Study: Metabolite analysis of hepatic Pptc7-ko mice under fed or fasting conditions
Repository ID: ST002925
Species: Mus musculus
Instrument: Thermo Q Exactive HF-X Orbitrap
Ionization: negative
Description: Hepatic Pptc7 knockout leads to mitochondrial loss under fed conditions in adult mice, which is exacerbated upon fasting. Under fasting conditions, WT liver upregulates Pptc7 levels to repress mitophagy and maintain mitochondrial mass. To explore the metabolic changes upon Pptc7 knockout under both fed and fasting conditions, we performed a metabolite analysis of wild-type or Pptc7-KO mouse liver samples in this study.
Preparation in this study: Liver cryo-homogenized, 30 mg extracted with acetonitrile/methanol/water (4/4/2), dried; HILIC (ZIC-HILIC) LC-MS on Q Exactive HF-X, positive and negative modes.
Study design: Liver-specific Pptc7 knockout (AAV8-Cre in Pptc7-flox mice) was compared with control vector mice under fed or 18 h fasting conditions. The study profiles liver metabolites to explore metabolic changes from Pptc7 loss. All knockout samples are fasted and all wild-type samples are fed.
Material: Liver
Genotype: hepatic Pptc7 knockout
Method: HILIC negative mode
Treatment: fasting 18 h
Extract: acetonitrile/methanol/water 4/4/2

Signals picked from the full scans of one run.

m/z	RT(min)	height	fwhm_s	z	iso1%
374.862	22.15	9.4e5	12	-	-
292.565	22.15	9.3e5	3	-	-
209.934	22.15	7.0e5	10	-	-
634.770	22.15	6.8e5	15	-	-
136.990	22.16	2.6e6	9	-	-
155.946	22.16	1.8e6	56	1	16
132.953	22.16	7.5e5	12	-	-
112.985	22.17	5.4e6	67	-	-
84.950	22.17	4.2e6	8	-	-
196.902	22.17	2.1e6	27	-	-
453.817	22.17	1.7e6	34	-	-
95.979	22.17	1.0e6	12	-	-
433.832	22.17	1.0e6	13	-	-
371.923	22.17	8.9e5	14	-	-
88.039	22.17	8.3e5	109	-	-
135.970	22.18	2.8e6	25	-	-
232.989	22.18	1.5e6	10	-	-
91.029	22.18	1.0e6	3	-	-
311.001	22.18	8.6e5	10	-	-
292.982	22.18	7.7e5	10	-	-
155.036	22.18	7.1e5	14	-	-
214.914	22.18	3.3e6	30	-	-
311.007	22.18	6.6e5	9	-	-
292.987	22.18	6.5e5	9	-	-
137.986	22.19	1.6e6	46	-	-
235.928	22.19	1.3e6	22	-	-
232.992	22.19	1.3e6	6	-	-
454.815	22.19	1.1e6	32	-	-
275.880	22.20	1.6e6	22	-	-
236.918	22.20	1.4e6	32	-	-
429.198	22.20	1.2e6	30	-	-
87.008	22.20	1.1e6	55	-	-
232.056	22.20	6.9e5	7	-	-
233.799	22.20	6.5e5	7	-	-
275.930	22.21	5.7e6	22	1	20
494.828	22.21	5.7e6	49	-	-
124.007	22.21	5.3e6	27	-	-
452.818	22.21	4.8e6	44	-	-
392.851	22.21	4.7e6	50	1	30
435.861	22.21	4.5e6	57	-	-
284.268	22.21	4.1e6	55	1	13
436.858	22.21	3.1e6	57	-	-
434.807	22.21	2.9e6	35	1	39
136.990	22.21	2.6e6	37	-	-
256.869	22.21	9.2e5	18	-	-
232.697	22.21	8.3e5	5	-	-
136.935	22.21	7.8e5	17	-	-
530.795	22.21	7.4e5	15	-	-
352.224	22.21	6.9e5	27	-	-
116.025	22.22	1.5e6	39	-	-
513.784	22.22	7.5e5	15	-	-
486.802	22.22	6.9e5	17	-	-
269.249	22.22	6.7e5	45	-	-
84.950	22.23	4.6e6	3	-	-
232.860	22.23	1.5e6	17	-	-
534.789	22.23	6.5e5	11	-	-
496.825	22.24	1.5e6	40	-	-
632.773	22.24	1.5e6	22	1	39
514.836	22.24	1.3e6	46	-	-
470.828	22.25	4.5e6	34	1	38
495.828	22.25	2.0e6	48	-	-
379.252	22.25	2.0e6	43	1	25
650.729	22.25	6.9e5	15	-	-
232.986	22.27	1.1e6	12	-	-
124.001	22.28	2.4e6	7	-	-
171.138	22.28	6.9e5	38	-	-
311.002	22.28	6.9e5	4	-	-
485.283	22.29	1.0e6	44	-	-
351.221	22.30	3.3e6	43	-	-
457.230	22.30	9.1e5	31	-	-
85.003	22.32	1.6e6	20	-	-
73.028	22.33	3.2e6	13	-	-
101.060	22.33	1.6e6	50	-	-
75.008	22.33	7.6e5	58	-	-
76.969	22.34	1.1e6	14	-	-
241.217	22.34	9.0e5	44	-	-
199.170	22.35	3.9e6	114	-	-
227.202	22.36	1.4e6	46	-	-
257.239	22.36	7.0e5	53	-	-
248.973	22.37	3.8e6	32	-	-
73.028	22.37	3.4e6	5	-	-
91.029	22.37	9.5e5	4	-	-
282.252	22.37	6.7e5	34	-	-
269.212	22.38	7.3e5	70	-	-
124.001	22.39	2.7e6	7	-	-
157.123	22.40	9.1e5	60	-	-
233.152	22.41	1.8e6	4	1	15
155.124	22.41	9.5e5	23	-	-
293.212	22.41	8.7e5	22	-	-
311.252	22.41	8.4e5	12	-	-
232.694	22.42	3.4e6	17	-	-
154.876	22.42	1.8e6	21	-	-
310.547	22.42	1.8e6	16	-	-
233.159	22.42	1.7e6	7	-	-
292.567	22.42	1.7e6	16	-	-
155.128	22.42	9.8e5	7	-	-
293.222	22.42	9.7e5	7	-	-
311.263	22.42	9.6e5	7	-	-
146.850	22.42	7.9e5	24	-	-
172.810	22.42	7.7e5	27	-	-
